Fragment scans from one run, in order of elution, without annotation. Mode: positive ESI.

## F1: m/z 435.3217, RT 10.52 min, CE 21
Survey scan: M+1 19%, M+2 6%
[[50.492,25%] [59.488,23%] [61.462,25%] [65.654,25%] [94.211,27%] [110.458,21%] [118.292,25%] [127.977,24%] [234.855,25%] [365.470,25%] [435.325,100%]]

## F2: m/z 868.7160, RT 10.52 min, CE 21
[[207.839,87%] [219.029,72%] [228.252,79%] [501.263,79%] [526.776,73%] [577.481,78%] [705.058,76%] [750.178,86%] [868.712,100%]]

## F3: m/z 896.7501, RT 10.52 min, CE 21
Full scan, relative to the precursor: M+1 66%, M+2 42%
[[95.112,12%] [102.128,100%] [146.954,11%] [156.127,13%] [202.206,13%] [207.998,28%] [244.750,13%] [340.842,13%] [439.684,12%] [513.816,14%] [734.662,14%]]

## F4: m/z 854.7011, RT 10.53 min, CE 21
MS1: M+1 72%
[[104.898,21%] [121.087,24%] [167.991,25%] [312.228,22%] [467.344,24%] [854.699,100%]]

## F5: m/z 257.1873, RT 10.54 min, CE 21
[[68.065,1%] [117.013,1%] [158.047,1%] [179.968,1%] [195.013,5%] [257.188,100%]]

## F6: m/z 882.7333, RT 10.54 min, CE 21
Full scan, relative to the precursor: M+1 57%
[[267.771,73%] [357.047,86%] [392.427,76%] [795.482,82%] [802.559,81%] [874.599,74%] [882.724,100%]]

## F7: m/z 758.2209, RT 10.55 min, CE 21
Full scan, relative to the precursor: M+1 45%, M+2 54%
[[111.149,10%] [149.045,23%] [184.073,100%] [221.084,16%] [239.095,10%] [281.050,26%] [282.052,17%] [290.083,9%] [299.061,44%] [300.062,17%] [341.020,12%] [342.018,12%] [355.071,16%] [356.071,11%] [359.029,25%] [360.029,15%] [415.036,21%] [416.038,17%] [429.088,18%] [430.089,16%] [504.106,21%] [735.751,10%]]

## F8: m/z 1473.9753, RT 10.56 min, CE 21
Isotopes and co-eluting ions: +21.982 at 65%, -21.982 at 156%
[[198.975,2%] [227.881,1%] [278.941,10%] [296.951,7%] [307.955,1%] [518.878,1%] [575.501,7%] [599.210,1%] [603.533,7%] [717.435,1%] [853.435,6%] [871.446,14%] [872.450,2%] [881.465,8%] [899.477,14%] [933.352,1%] [1473.972,100%]]

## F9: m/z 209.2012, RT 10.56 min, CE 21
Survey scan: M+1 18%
[[149.023,4%] [167.034,1%] [209.201,100%]]

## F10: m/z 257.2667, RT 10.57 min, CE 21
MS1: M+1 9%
[[84.987,1%] [195.012,2%] [197.132,1%] [257.267,100%]]

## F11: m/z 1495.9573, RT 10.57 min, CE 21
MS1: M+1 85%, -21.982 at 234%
[[336.393,1%] [490.432,1%] [599.208,2%] [621.190,1%] [841.985,1%] [875.417,11%] [881.458,1%] [903.450,13%] [904.451,1%] [1191.717,2%] [1213.697,2%] [1219.745,1%] [1436.099,1%] [1495.955,100%]]

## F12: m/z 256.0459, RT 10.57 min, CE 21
[[194.009,56%] [256.046,100%]]

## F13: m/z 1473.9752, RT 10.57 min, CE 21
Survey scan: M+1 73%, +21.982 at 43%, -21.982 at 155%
[[274.969,100%] [278.941,75%] [296.951,39%] [575.502,70%] [576.507,30%] [603.534,51%] [604.537,47%] [627.534,33%] [648.217,19%] [711.789,19%] [849.464,39%] [855.434,19%] [872.451,44%] [873.458,54%] [882.471,27%] [883.467,25%] [899.483,35%] [900.477,34%] [901.491,52%] [1189.315,19%] [1369.051,22%]]

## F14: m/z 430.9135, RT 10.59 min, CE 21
[[60.081,10%] [64.977,11%] [98.984,4%] [158.964,100%] [178.966,4%] [203.938,3%] [208.952,4%] [245.955,4%] [272.746,3%] [319.075,4%] [376.221,3%] [430.915,16%]]

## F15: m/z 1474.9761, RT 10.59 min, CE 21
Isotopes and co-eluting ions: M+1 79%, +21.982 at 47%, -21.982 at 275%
[[202.090,2%] [278.940,9%] [296.952,7%] [413.894,1%] [575.501,5%] [576.505,4%] [601.518,1%] [603.534,5%] [604.535,4%] [853.428,4%] [854.429,3%] [871.445,7%] [872.453,7%] [881.463,4%] [882.467,4%] [899.478,8%] [900.485,7%] [1130.212,1%] [1181.205,1%] [1327.990,1%] [1472.118,1%] [1474.977,100%]]

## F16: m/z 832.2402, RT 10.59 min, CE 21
[[136.820,5%] [149.045,7%] [155.099,4%] [158.964,5%] [170.191,5%] [184.074,15%] [209.821,6%] [221.085,11%] [281.052,6%] [299.062,22%] [355.070,46%] [359.028,10%] [389.989,6%] [486.021,5%] [497.511,5%] [832.240,100%]]

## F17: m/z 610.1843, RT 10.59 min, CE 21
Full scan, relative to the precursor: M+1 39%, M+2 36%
[[74.096,11%] [84.871,9%] [157.816,9%] [239.095,12%] [355.069,80%] [376.379,11%] [519.905,11%] [537.535,18%] [610.183,100%]]

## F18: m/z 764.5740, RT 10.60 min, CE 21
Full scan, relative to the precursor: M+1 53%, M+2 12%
[[102.128,100%] [764.574,36%]]

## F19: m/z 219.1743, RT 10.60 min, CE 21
[[58.919,2%] [71.025,2%] [177.091,2%] [203.971,2%] [219.174,100%]]

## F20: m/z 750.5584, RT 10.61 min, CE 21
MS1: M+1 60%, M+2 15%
[[88.112,100%] [750.558,59%]]

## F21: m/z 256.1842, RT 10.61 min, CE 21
[[88.076,1%] [194.009,6%] [256.184,100%]]

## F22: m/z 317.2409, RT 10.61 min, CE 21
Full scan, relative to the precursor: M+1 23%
[[58.065,10%] [102.128,100%] [235.103,9%]]

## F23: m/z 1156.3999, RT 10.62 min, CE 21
[[191.172,94%] [237.793,88%] [274.930,81%] [515.443,86%] [594.610,100%] [627.881,79%]]

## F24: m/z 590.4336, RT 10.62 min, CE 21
[[102.128,100%] [103.928,15%] [286.997,16%] [330.989,17%] [382.304,15%] [573.058,15%] [590.431,28%]]

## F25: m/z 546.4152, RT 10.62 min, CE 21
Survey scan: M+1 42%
[[77.934,40%] [92.955,40%] [113.914,34%] [156.138,100%] [280.252,36%] [283.747,34%] [315.271,35%]]

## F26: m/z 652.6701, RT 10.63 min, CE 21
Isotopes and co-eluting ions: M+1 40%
[[88.112,100%] [119.842,7%] [203.085,39%] [371.980,7%] [565.563,10%] [593.599,8%] [652.671,28%]]

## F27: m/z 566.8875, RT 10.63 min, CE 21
[[105.948,34%] [158.964,100%] [196.985,33%] [228.928,27%] [232.168,27%] [281.296,33%] [282.280,47%] [283.283,97%] [299.307,47%] [300.308,41%] [309.327,33%] [310.310,67%] [310.330,51%] [311.314,87%] [327.337,68%] [328.341,74%] [430.914,51%]]

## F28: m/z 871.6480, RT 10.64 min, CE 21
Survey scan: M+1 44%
[[102.128,13%] [137.042,13%] [184.073,23%] [209.202,100%] [452.210,12%] [709.970,12%] [771.778,13%]]

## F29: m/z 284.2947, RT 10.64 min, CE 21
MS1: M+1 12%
[[284.056,1%] [284.295,100%]]

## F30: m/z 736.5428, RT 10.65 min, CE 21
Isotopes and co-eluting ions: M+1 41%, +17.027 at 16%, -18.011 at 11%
[[118.153,3%] [126.092,3%] [181.052,3%] [204.847,3%] [219.983,3%] [339.173,3%] [383.168,3%] [390.896,3%] [495.266,5%] [551.330,9%] [607.392,16%] [663.454,11%] [721.268,3%] [736.543,100%]]

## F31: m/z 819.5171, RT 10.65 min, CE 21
[[112.965,17%] [156.175,33%] [157.141,18%] [203.085,100%] [245.054,18%] [377.152,21%] [431.390,20%] [695.382,22%]]

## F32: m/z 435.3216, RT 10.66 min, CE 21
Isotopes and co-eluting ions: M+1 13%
[[53.972,21%] [63.089,22%] [64.977,24%] [74.100,22%] [81.917,23%] [236.730,25%] [251.080,22%] [316.204,24%] [352.969,24%] [385.342,22%] [435.326,100%]]

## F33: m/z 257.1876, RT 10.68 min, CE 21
[[118.876,1%] [131.961,1%] [188.890,1%] [195.012,4%] [199.175,1%] [216.265,1%] [236.879,1%] [257.187,100%]]

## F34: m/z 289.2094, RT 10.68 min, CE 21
[[72.905,13%] [88.112,100%] [106.090,13%] [116.033,14%] [174.890,14%] [220.827,14%]]

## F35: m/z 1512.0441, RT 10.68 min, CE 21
[[180.773,88%] [190.263,100%] [241.343,90%] [358.700,90%] [379.832,91%] [380.227,77%] [460.892,86%] [660.141,92%] [1186.193,93%]]

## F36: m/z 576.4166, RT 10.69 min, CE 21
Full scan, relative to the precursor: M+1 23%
[[88.112,84%] [102.128,100%] [106.954,16%] [576.418,28%]]

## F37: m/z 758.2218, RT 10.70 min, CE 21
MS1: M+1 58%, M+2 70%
[[131.084,3%] [149.045,10%] [158.893,3%] [184.074,20%] [191.081,3%] [221.085,7%] [225.043,5%] [242.900,3%] [266.818,3%] [281.051,12%] [291.351,3%] [299.062,28%] [341.018,5%] [355.070,13%] [359.028,17%] [383.970,3%] [415.036,12%] [429.090,18%] [503.108,10%] [578.802,3%] [625.396,3%] [758.221,100%]]

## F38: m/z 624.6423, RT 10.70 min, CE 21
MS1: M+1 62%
[[88.112,100%] [221.084,21%] [225.043,11%] [239.095,19%] [286.778,10%] [295.103,12%] [319.096,9%] [429.314,9%] [513.257,16%] [527.841,10%] [537.535,18%] [565.566,23%] [569.319,11%] [624.633,71%]]

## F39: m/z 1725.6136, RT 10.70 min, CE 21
[[158.007,88%] [181.042,80%] [355.266,100%] [405.608,83%] [691.837,84%] [1104.989,78%] [1113.151,81%] [1379.213,88%]]

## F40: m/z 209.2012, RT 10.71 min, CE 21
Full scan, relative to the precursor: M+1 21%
[[149.023,4%] [167.034,1%] [209.201,100%]]

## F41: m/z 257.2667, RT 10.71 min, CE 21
[[95.895,1%] [119.080,1%] [162.161,1%] [195.013,3%] [196.005,1%] [257.267,100%]]

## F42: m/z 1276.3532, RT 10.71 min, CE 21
[[149.045,41%] [221.084,62%] [222.086,15%] [225.043,41%] [239.095,38%] [281.051,42%] [282.052,10%] [285.010,16%] [295.103,12%] [299.062,61%] [300.062,18%] [341.017,20%] [355.070,100%] [356.070,40%] [359.028,48%] [360.029,15%] [415.037,22%] [416.037,9%] [429.089,40%] [430.089,17%] [503.107,13%] [1260.334,12%]]

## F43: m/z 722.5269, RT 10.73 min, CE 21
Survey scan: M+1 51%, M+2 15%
[[84.969,2%] [262.824,2%] [301.362,2%] [384.126,2%] [495.266,10%] [551.328,22%] [598.817,2%] [607.389,30%] [656.076,2%] [663.452,32%] [722.528,100%]]

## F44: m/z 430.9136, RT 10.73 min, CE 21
[[60.081,9%] [64.978,11%] [80.069,4%] [158.964,100%] [430.913,17%]]

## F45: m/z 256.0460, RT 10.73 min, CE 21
[[88.076,6%] [125.107,10%] [194.009,59%] [256.046,100%]]

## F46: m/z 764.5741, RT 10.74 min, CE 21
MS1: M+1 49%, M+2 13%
[[102.128,100%] [764.574,39%]]

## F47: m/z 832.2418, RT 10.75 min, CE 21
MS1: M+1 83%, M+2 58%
[[103.057,6%] [103.862,5%] [149.044,7%] [167.202,5%] [170.191,6%] [184.074,9%] [187.987,8%] [221.085,9%] [225.043,9%] [281.051,11%] [299.062,20%] [326.991,6%] [333.142,6%] [355.070,64%] [376.126,6%] [415.036,10%] [427.497,6%] [556.338,6%] [604.390,6%] [832.239,100%]]

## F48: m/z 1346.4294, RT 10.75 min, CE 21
[[152.162,17%] [200.209,20%] [203.086,100%] [384.240,22%] [894.369,19%] [963.027,20%] [980.678,21%] [1247.617,23%]]

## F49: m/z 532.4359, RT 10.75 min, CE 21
[[64.978,28%] [94.122,29%] [96.918,29%] [142.123,100%] [142.876,29%] [151.927,29%] [280.237,27%] [283.741,27%] [298.264,26%]]

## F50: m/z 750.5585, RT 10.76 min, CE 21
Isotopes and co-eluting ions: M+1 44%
[[88.112,100%] [750.558,55%]]

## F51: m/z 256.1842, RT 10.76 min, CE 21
[[88.076,1%] [125.107,1%] [194.009,5%] [256.184,100%]]

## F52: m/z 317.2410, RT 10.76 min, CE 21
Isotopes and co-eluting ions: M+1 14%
[[54.990,9%] [102.128,100%] [111.103,9%] [165.825,9%] [203.086,44%] [228.916,10%]]

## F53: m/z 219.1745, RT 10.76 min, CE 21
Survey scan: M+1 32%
[[177.091,5%] [219.174,100%]]

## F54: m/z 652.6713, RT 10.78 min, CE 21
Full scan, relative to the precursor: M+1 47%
[[88.112,100%] [221.082,7%] [327.337,8%] [360.190,7%] [652.670,29%]]

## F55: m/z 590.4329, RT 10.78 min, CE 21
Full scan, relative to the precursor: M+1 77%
[[102.128,100%] [140.852,14%] [142.859,12%] [177.193,14%] [301.086,13%] [346.707,13%] [366.082,14%] [385.088,14%] [503.702,14%] [525.260,14%] [527.573,13%] [590.432,22%]]

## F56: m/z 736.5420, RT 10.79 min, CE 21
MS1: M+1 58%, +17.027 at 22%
[[180.914,3%] [223.952,3%] [253.205,2%] [301.351,3%] [304.699,2%] [307.122,3%] [551.328,9%] [607.388,16%] [663.456,18%] [736.542,100%]]

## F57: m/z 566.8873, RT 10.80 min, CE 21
[[158.964,87%] [239.886,40%] [281.294,42%] [282.279,100%] [282.297,70%] [283.283,77%] [299.306,45%] [300.309,50%] [309.326,41%] [310.311,77%] [310.331,50%] [311.314,98%] [327.337,63%] [328.341,81%] [448.123,32%]]

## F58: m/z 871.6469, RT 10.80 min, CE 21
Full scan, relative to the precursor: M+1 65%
[[173.118,11%] [184.073,24%] [209.201,100%] [307.798,14%] [591.688,13%] [678.954,12%] [679.569,10%] [788.392,11%]]

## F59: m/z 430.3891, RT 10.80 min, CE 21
[[60.081,13%] [64.978,14%] [142.170,4%] [158.964,100%] [290.752,4%] [311.295,6%] [369.205,4%] [391.472,5%] [430.389,9%]]

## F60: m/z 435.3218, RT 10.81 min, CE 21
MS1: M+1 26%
[[163.082,21%] [323.326,24%] [366.959,21%] [435.326,100%]]

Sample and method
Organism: Homo sapiens; human cytomegalovirus
Acquired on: Thermo Orbitrap Exploris 240
This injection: treatment: HCMV infection with vehicle (water); method: positive mode, reversed phase C18; time: 72 hours post infection; material: cultured primary fibroblast cells; strain: primary human foreskin fibroblasts (HFF); dna synthesis inhibtor: H20 Time
Data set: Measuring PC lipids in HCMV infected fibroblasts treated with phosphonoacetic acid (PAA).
